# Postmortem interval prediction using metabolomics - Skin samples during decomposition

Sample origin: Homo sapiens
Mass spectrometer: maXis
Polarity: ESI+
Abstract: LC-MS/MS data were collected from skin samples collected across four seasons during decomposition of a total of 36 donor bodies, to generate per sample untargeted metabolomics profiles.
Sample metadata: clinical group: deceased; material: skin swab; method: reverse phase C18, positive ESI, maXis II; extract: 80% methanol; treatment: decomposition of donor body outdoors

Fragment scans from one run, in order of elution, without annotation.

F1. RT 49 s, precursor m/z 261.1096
# > 15 %
112.086; 137.020; 151.852; 202.174; 203.093; 227.167; 228.174; 237.073; 244.116; 251.997

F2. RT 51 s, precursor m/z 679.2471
# > 15 %
337.102; 338.109; 365.137; 366.138
# ≤ 15 %
164.072; 243.071; 291.094; 367.074; 367.120; 497.310

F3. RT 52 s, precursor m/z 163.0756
# > 15 %
105.032; 106.039; 163.073
# ≤ 15 %
75.032; 115.967

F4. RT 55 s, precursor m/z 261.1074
# > 15 %
245.224

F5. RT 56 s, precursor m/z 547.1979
# > 15 %
233.074; 337.104; 338.105
# ≤ 15 %
197.015; 289.095; 289.835; 337.029; 338.035; 339.059; 434.086

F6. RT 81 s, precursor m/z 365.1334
# > 15 %
365.131
# ≤ 15 %
100.887; 140.941; 242.876; 243.089; 277.093

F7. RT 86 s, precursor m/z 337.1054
# > 15 %
183.093; 331.171

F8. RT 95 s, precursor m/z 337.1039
# > 15 %
337.101
# ≤ 15 %
311.016; 314.045

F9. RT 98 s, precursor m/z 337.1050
# > 15 %
227.011; 337.100
# ≤ 15 %
88.026; 122.910; 158.100; 203.846; 261.916

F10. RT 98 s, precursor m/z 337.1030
# > 15 %
337.099
# ≤ 15 %
146.078; 287.990; 309.714; 314.093

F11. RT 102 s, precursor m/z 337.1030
# > 15 %
337.098
# ≤ 15 %
332.216

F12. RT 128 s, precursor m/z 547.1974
# > 15 %
337.108; 338.115; 365.141
# ≤ 15 %
233.047; 233.077; 317.128; 335.174; 338.052; 338.080; 427.008

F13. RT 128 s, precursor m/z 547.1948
# > 15 %
337.105; 338.113
# ≤ 15 %
219.099; 231.063; 233.078; 283.123; 289.092; 338.081; 383.131; 442.076

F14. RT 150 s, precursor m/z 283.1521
# > 15 %
96.094; 97.090; 103.075; 107.083; 111.114; 163.092; 195.169; 247.243; 265.137; 283.151

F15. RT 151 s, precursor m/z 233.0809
# > 15 %
121.017; 216.117

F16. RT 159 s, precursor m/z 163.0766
# > 15 %
105.037; 105.285

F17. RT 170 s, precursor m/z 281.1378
# > 15 %
112.076; 119.082; 125.096; 135.125; 137.058; 177.159; 265.230; 265.249; 266.163; 279.106

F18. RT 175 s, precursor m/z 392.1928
# > 15 %
120.044; 167.068; 177.090; 200.041; 221.107; 233.079; 260.153; 261.148; 280.110; 341.110

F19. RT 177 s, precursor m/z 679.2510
# > 15 %
337.105; 338.104; 365.132; 366.130
# ≤ 15 %
167.069; 239.134; 249.115; 335.072; 367.213; 410.107

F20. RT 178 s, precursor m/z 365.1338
# > 15 %
95.033; 131.046; 137.058; 158.990; 163.073; 195.037; 233.170; 295.145; 327.163; 339.108

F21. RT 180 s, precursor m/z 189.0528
# > 15 %
135.035

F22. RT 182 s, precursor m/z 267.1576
# > 15 %
206.087; 209.116; 249.121; 251.167; 267.155
# ≤ 15 %
118.065; 121.097; 123.081; 173.053; 263.041

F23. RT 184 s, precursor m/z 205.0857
# > 15 %
107.047; 145.036; 145.061; 173.056; 190.062
# ≤ 15 %
158.041; 159.117; 174.068; 192.050

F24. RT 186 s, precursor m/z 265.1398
# > 15 %
265.140
# ≤ 15 %
137.060; 159.087; 173.051; 190.066; 191.103; 207.137; 209.112; 229.197; 249.118

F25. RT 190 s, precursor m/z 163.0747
# > 15 %
105.034; 163.073

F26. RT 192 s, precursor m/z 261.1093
# > 15 %
105.037; 125.098; 147.071; 165.123; 183.137; 261.106
# ≤ 15 %
107.092; 153.076; 207.134; 215.021

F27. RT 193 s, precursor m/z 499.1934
# > 15 %
499.195
# ≤ 15 %
127.046; 170.003; 269.030; 293.170; 337.112; 345.117; 457.289; 497.190; 497.217

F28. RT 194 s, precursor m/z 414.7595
# > 15 %
86.099; 89.062; 97.101; 105.032; 107.068; 127.104; 133.091; 177.109; 241.101; 269.183

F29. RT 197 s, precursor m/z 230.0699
# > 15 %
105.032; 106.036; 150.062; 163.029; 197.012; 212.099; 215.023
# ≤ 15 %
149.059; 160.983; 196.999

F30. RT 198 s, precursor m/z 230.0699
# > 15 %
105.035; 106.039; 149.057; 150.064; 163.035; 164.995; 179.008; 197.015; 215.021; 230.069

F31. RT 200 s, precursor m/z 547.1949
# > 15 %
233.079; 337.105; 338.105
# ≤ 15 %
335.140; 337.026

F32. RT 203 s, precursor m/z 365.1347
# > 15 %
365.130
# ≤ 15 %
109.070; 166.066; 209.117; 227.069; 309.181; 329.231; 343.068; 347.145; 349.191

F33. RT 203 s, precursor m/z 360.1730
# > 15 %
105.036; 163.078
# ≤ 15 %
125.032; 164.080; 236.137; 240.161; 271.093; 317.131; 325.150; 360.176

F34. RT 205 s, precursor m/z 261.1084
# > 15 %
97.061; 143.097; 149.055; 161.139; 163.085; 175.106; 183.124; 201.124; 214.134; 232.066

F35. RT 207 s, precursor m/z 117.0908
# > 15 %
117.093
# ≤ 15 %
101.063

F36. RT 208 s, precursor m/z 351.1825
# > 15 %
133.085; 161.102; 163.154; 179.107; 183.104; 205.055; 227.201; 229.068; 235.094; 349.201

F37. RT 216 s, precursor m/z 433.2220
# > 15 %
107.046; 131.049; 187.117; 201.125; 209.090; 219.068; 307.169; 308.178; 361.181; 379.176

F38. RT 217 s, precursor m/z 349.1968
# > 15 %
113.024; 141.061; 152.097; 163.076; 165.058; 190.080; 235.085; 257.242; 297.164; 349.201

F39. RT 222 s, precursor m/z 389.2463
# > 15 %
337.083; 369.126; 389.246
# ≤ 15 %
227.124; 277.088; 305.072; 319.107; 351.126; 353.240; 387.127

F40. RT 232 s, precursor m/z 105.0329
# > 15 %
105.036

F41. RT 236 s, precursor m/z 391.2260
# > 15 %
125.096; 149.020; 158.089; 215.016; 219.011; 227.129; 231.117; 245.138; 355.217; 373.217

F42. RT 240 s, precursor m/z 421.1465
# > 15 %
421.144
# ≤ 15 %
101.058; 180.989; 249.128; 263.119; 299.096; 389.168; 419.181; 419.225; 419.256

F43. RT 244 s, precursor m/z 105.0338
# > 15 %
105.033
# ≤ 15 %
100.395

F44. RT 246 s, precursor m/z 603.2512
# > 15 %
261.112; 365.136
# ≤ 15 %
163.073; 365.196; 366.107; 366.142; 367.161

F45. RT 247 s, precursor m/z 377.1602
# > 15 %
258.100; 295.086
# ≤ 15 %
105.033; 160.992; 197.013; 197.084; 215.022; 259.102; 277.075; 313.094

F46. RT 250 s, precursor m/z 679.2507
# > 15 %
337.105; 365.136; 366.138
# ≤ 15 %
245.077; 338.064; 338.108; 353.239; 369.193; 443.201; 677.200

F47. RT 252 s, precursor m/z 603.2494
# > 15 %
261.110; 365.133; 366.150
# ≤ 15 %
221.110; 227.161; 259.096; 263.115; 285.018; 291.117; 367.145

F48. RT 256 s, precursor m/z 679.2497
# > 15 %
337.105; 365.138; 366.141
# ≤ 15 %
93.058; 235.044; 337.017; 338.105; 365.021; 366.092; 471.193

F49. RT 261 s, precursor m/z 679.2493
# > 15 %
337.103; 365.137; 366.136
# ≤ 15 %
269.184; 334.133; 334.205; 338.101; 367.157; 391.097; 471.199

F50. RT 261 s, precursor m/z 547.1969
# > 15 %
233.082; 337.104; 338.106
# ≤ 15 %
133.082; 178.093; 182.159; 295.033; 323.074; 336.972; 491.271

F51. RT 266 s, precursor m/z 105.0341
# > 15 %
105.031
# ≤ 15 %
98.000

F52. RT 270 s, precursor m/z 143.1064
# > 15 %
97.092; 107.086; 122.016; 125.081; 125.097; 143.109

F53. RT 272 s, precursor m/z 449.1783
# > 15 %
449.175
# ≤ 15 %
123.083; 160.084; 219.128; 261.159; 333.086; 411.236; 415.220; 429.202; 447.227

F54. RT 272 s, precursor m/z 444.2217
# > 15 %
143.074; 149.063; 173.061; 217.146; 233.051; 233.083; 234.081; 265.071; 315.090; 407.253

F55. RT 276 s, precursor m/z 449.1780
# > 15 %
89.061; 105.032; 149.025; 149.060; 193.085; 237.070; 341.101; 449.178
# ≤ 15 %
150.062; 385.124

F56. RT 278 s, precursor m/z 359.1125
# > 15 %
105.038; 163.003; 163.044; 163.077; 164.055; 165.090; 173.151; 209.063; 270.186; 357.216

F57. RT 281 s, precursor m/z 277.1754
# > 15 %
97.069; 105.035; 127.065; 135.122; 173.113; 185.085; 195.162; 233.115; 256.059; 275.274

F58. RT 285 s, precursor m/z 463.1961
# > 15 %
461.278; 463.190
# ≤ 15 %
125.092; 215.149; 255.181; 261.120; 265.119; 285.101; 348.204; 411.257

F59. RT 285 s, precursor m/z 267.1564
# > 15 %
143.099; 166.086; 193.118; 227.128; 241.035; 265.235; 267.155
# ≤ 15 %
127.074; 220.902; 249.143

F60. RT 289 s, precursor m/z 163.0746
# > 15 %
105.035; 163.073
# ≤ 15 %
105.019; 105.131; 111.065; 135.117; 137.849

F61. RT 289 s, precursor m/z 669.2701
# > 15 %
227.142; 337.110; 353.085; 353.229; 490.243; 549.202; 549.238; 609.244; 610.250; 669.271

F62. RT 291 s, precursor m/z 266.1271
# > 15 %
145.056; 164.079; 190.987; 207.035; 219.031; 219.055; 237.034; 244.999; 247.153; 248.157

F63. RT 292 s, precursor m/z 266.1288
# > 15 %
89.012; 105.036; 105.073; 145.092; 163.068; 164.080; 169.971; 173.058; 218.153; 249.149

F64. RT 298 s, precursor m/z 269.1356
# > 15 %
170.065; 269.138
# ≤ 15 %
95.046; 126.129; 139.117; 149.058; 215.171; 229.188; 252.214; 267.153

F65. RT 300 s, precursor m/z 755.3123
# > 15 %
195.124; 241.155; 253.157; 395.181; 455.200; 515.224; 575.247; 635.260; 695.271; 696.289

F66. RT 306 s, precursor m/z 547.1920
# > 15 %
337.100; 338.098
# ≤ 15 %
105.038; 143.116; 233.078; 234.079; 335.216; 337.039; 488.283; 545.320

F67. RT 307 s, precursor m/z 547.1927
# > 15 %
337.101
# ≤ 15 %
100.043; 159.112; 233.072; 261.105; 335.174; 338.051; 338.103; 339.111; 545.335

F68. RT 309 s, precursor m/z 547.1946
# > 15 %
337.100
# ≤ 15 %
156.991; 233.076; 337.003; 337.221; 338.112; 371.137; 411.016; 545.309; 545.362

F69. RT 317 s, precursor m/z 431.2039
# > 15 %
149.065; 217.103; 221.116; 239.134; 257.138; 265.067; 265.143; 300.099; 301.098; 357.359

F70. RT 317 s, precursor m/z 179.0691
# > 15 %
91.058; 120.995; 179.068
# ≤ 15 %
121.028

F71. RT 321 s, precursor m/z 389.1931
# > 15 %
99.079; 148.074; 149.065; 151.112; 165.127; 192.061; 213.021; 330.193; 369.193; 387.227

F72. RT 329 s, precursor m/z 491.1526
# > 15 %
105.036; 149.057; 267.054; 334.093; 371.076; 475.103; 476.119
# ≤ 15 %
160.995; 215.025; 285.059

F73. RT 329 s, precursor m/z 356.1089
# > 15 %
105.035; 149.061; 160.993; 179.070; 183.104; 187.097; 285.066
# ≤ 15 %
160.969; 203.101; 354.032

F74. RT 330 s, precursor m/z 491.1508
# > 15 %
105.034; 149.055; 161.000; 173.082; 267.056; 285.063; 288.157; 334.090; 371.080; 475.104

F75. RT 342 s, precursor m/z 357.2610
# > 15 %
357.257
# ≤ 15 %
118.089; 163.076; 169.115; 203.078; 237.057; 247.037; 319.232; 340.275; 355.286

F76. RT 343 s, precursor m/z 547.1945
# > 15 %
337.103; 338.107; 545.364
# ≤ 15 %
133.085; 149.061; 191.109; 233.074; 337.033; 339.115; 545.300

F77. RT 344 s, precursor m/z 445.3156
# > 15 %
445.311
# ≤ 15 %
105.031; 107.087; 149.058; 233.079; 233.116; 251.115; 252.115; 277.148; 443.264

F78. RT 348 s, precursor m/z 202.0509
# > 15 %
128.099

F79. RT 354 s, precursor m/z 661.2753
# > 15 %
291.066; 291.102; 337.098; 347.157
# ≤ 15 %
165.098; 177.111; 346.328; 348.154; 349.166; 659.328

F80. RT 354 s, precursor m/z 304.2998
# > 15 %
91.055; 146.094; 151.095; 155.131; 199.158; 212.240; 229.200; 237.077; 242.175; 289.267

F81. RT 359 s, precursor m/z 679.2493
# > 15 %
337.104; 338.107; 365.135
# ≤ 15 %
366.138

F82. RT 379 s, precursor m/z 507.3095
# > 15 %
133.084; 149.063; 165.091; 177.113; 221.143; 247.205; 291.238; 341.137; 505.307; 507.308

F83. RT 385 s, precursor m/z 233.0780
# > 15 %
233.075
# ≤ 15 %
95.078; 121.108; 133.065; 199.761

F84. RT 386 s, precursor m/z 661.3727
# > 15 %
365.136; 366.145; 658.518
# ≤ 15 %
117.088; 133.085; 177.118; 289.194; 319.221; 337.106; 659.510

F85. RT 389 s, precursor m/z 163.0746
# > 15 %
105.033; 163.075

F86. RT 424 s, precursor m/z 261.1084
# > 15 %
261.106
# ≤ 15 %
149.012; 259.181

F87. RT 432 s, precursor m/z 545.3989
# > 15 %
337.109; 545.398
# ≤ 15 %
117.088; 163.077; 188.146; 275.115; 338.100; 427.244; 527.383; 543.374

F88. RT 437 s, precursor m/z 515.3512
# > 15 %
515.347
# ≤ 15 %
149.149; 281.104; 283.106; 429.234; 459.308; 513.211; 513.280; 513.330; 513.366

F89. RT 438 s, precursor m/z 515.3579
# > 15 %
101.060; 145.052; 163.088; 181.126; 224.090; 231.094; 303.157; 319.271; 397.280; 513.358

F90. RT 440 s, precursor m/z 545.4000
# > 15 %
233.072; 337.105; 365.125; 387.292
# ≤ 15 %
199.131; 219.216; 251.134; 351.166; 357.068; 433.103

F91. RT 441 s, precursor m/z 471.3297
# > 15 %
185.012; 213.002; 261.107; 269.058; 287.084; 343.133; 395.335; 468.437; 471.325
# ≤ 15 %
121.091

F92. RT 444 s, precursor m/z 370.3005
# > 15 %
99.041; 109.088; 133.103; 234.219; 243.118; 306.213; 308.269; 312.262; 368.325; 370.301

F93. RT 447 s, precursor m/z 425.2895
# > 15 %
127.065; 127.114; 151.152; 153.128; 233.229; 294.208; 299.246; 328.146; 423.214; 423.268

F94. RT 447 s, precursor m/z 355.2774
# > 15 %
84.046; 93.036; 99.063; 177.092; 255.163; 319.155; 332.315; 335.312; 339.266; 355.279

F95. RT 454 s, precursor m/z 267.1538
# > 15 %
267.155
# ≤ 15 %
264.912

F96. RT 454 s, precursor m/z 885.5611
# > 15 %
489.341; 885.554
# ≤ 15 %
315.128; 323.085; 357.269; 411.133; 445.292; 471.330; 490.347; 883.598

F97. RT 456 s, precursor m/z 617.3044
# > 15 %
269.132; 315.096; 389.168; 617.306
# ≤ 15 %
179.067; 259.038; 333.104; 599.444; 615.410; 615.479

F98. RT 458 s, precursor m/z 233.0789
# > 15 %
233.076
# ≤ 15 %
134.112; 143.900

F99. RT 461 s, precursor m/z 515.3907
# > 15 %
515.385
# ≤ 15 %
227.122; 273.261; 368.174; 377.208; 470.389; 473.241; 475.370; 495.363; 509.341

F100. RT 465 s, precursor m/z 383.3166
# > 15 %
95.076; 97.065; 236.234; 267.214; 338.343; 359.178; 368.358; 368.392; 381.336; 383.315
